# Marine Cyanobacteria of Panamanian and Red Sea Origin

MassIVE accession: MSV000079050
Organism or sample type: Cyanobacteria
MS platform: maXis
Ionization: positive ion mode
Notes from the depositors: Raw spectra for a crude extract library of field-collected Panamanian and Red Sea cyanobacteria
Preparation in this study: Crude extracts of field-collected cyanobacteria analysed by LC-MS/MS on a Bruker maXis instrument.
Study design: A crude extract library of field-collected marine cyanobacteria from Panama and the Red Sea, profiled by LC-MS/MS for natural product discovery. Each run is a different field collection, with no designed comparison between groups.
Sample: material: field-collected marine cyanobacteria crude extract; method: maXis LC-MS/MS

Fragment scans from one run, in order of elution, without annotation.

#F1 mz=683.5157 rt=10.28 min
153.074	19
187.146	22
197.086	23
276.160	28
308.192	59
309.276	41
325.102	25
333.169	17
335.143	18
339.284	67
345.238	25
347.167	19
356.060	30
371.225	44
372.228	21
428.246	21
478.650	28
561.258	19
639.447	22
653.505	37
654.498	33
664.461	17
666.487	19
667.344	18
673.113	19
680.305	20
680.421	94
681.327	21
681.428	100

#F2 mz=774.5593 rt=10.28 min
69.037	7
184.072	4
204.130	7
230.126	5
308.182	32
309.185	12
333.190	5
349.269	5
350.278	5
371.220	24
372.221	9
410.253	6
429.199	7
430.288	4
431.186	7
433.293	4
489.354	37
489.409	10
490.356	13
499.289	4
644.485	4
675.412	4
715.472	6
755.545	4
770.364	7
771.438	7
771.511	6
772.405	7
774.548	100

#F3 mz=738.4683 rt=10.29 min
143.104	10
184.071	8
209.095	6
241.137	8
253.072	7
345.216	8
350.246	8
371.218	20
372.222	8
385.276	9
391.286	9
391.318	7
392.310	5
395.323	10
416.109	6
425.292	5
482.251	9
493.308	6
617.397	5
655.389	6
656.408	13
684.478	12
695.430	5
706.409	5
708.446	10
719.399	7
734.391	7
735.372	8
735.482	11
736.461	11
738.460	100

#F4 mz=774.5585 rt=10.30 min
159.111	4
161.139	4
179.108	5
184.073	11
185.076	8
212.103	5
215.143	4
217.117	5
235.168	8
308.186	27
309.186	9
311.190	4
349.267	13
371.224	30
372.205	7
376.251	4
422.343	4
423.302	8
425.338	4
426.216	7
429.201	13
431.194	8
433.286	6
461.251	4
489.355	37
490.356	11
491.355	10
660.445	4
661.437	3
672.445	3
718.510	4
771.489	4
772.362	6
772.525	6
772.625	5
774.552	100

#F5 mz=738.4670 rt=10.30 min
135.117	4
149.097	5
173.106	5
175.069	5
175.128	3
184.078	5
236.158	3
255.235	5
327.144	4
328.014	5
337.211	3
371.217	4
383.139	3
388.200	4
390.290	4
393.310	4
395.308	4
488.281	3
500.385	6
557.335	5
571.210	4
675.412	4
677.486	5
708.448	3
709.452	3
724.497	6
734.427	4
735.503	5
735.961	3
736.450	5
736.525	6
738.460	100

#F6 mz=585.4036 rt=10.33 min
131.085	2
147.116	4
155.068	2
200.112	2
206.096	2
207.147	2
240.127	2
250.148	2
274.151	2
283.275	2
284.300	3
306.278	23
348.286	2
407.785	2
427.273	2
582.446	1
583.362	3
583.406	3
585.397	100

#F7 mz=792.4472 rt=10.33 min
167.117	5
184.072	13
184.099	5
185.072	5
203.046	6
205.114	4
219.126	6
220.133	4
263.186	11
264.188	4
309.131	6
371.223	11
374.231	5
374.266	5
405.268	4
433.270	6
442.357	4
448.342	4
486.335	5
509.316	5
510.361	4
514.355	4
598.409	10
656.432	11
684.494	11
685.489	4
712.510	100
713.516	34
714.521	13
715.525	4
722.913	6
788.512	8
789.492	9
789.534	9
790.414	9

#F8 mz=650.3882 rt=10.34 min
100.087	8
107.085	5
127.074	7
131.086	7
155.105	5
179.067	7
185.153	5
185.173	7
194.097	10
233.129	7
248.146	16
255.137	7
256.266	8
262.124	5
265.190	6
302.168	5
309.284	11
316.172	10
348.219	7
365.280	5
367.293	6
371.219	100
372.231	12
373.328	6
551.315	19
552.308	15
553.319	5
588.259	8
628.502	10
629.502	8
630.492	5
636.484	5
647.408	6
648.285	13
648.376	12
650.379	54

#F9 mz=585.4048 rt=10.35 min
114.040	2
123.086	1
177.109	1
180.084	1
191.102	1
211.150	1
263.182	1
284.292	2
292.210	2
295.220	1
301.092	1
305.222	1
306.277	28
307.274	2
371.221	1
427.269	3
541.391	2
581.866	1
582.385	1
582.458	2
582.857	1
583.299	1
583.826	1
585.397	100

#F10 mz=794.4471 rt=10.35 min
137.097	6
165.122	7
181.846	7
184.074	6
185.161	7
193.100	5
220.132	10
237.154	7
263.181	14
264.260	9
371.222	7
373.260	7
385.227	11
449.280	8
511.342	5
512.396	5
570.380	5
597.390	5
598.406	12
657.459	6
684.481	6
686.489	5
712.373	8
712.429	5
712.511	100
712.609	9
713.518	59
714.516	18
715.499	10
717.252	5
790.641	5
791.492	13
792.439	72
792.557	8

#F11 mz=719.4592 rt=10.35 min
109.105	4
161.131	4
184.075	3
219.105	3
310.238	3
326.186	6
352.224	4
371.220	100
372.223	37
373.217	6
375.325	6
389.223	5
408.263	5
432.200	3
441.296	6
491.324	4
546.322	5
615.431	3
622.348	9
626.480	6
639.415	3
658.431	4
688.404	5
703.470	3
706.393	8
715.434	4
717.336	4
717.456	7
717.562	3
719.455	8

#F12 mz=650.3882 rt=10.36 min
100.077	8
165.128	5
171.097	5
193.129	5
195.115	4
207.143	5
245.119	5
248.138	5
294.240	5
303.156	4
316.175	6
343.302	4
349.202	4
365.297	5
367.283	5
368.239	5
369.265	10
371.220	100
372.225	15
376.148	5
383.078	4
386.273	4
428.137	5
544.435	9
545.433	8
546.450	5
552.314	6
611.461	5
628.486	5
629.499	4
630.504	5
647.416	9
648.288	5
648.444	7
648.537	9
650.382	19
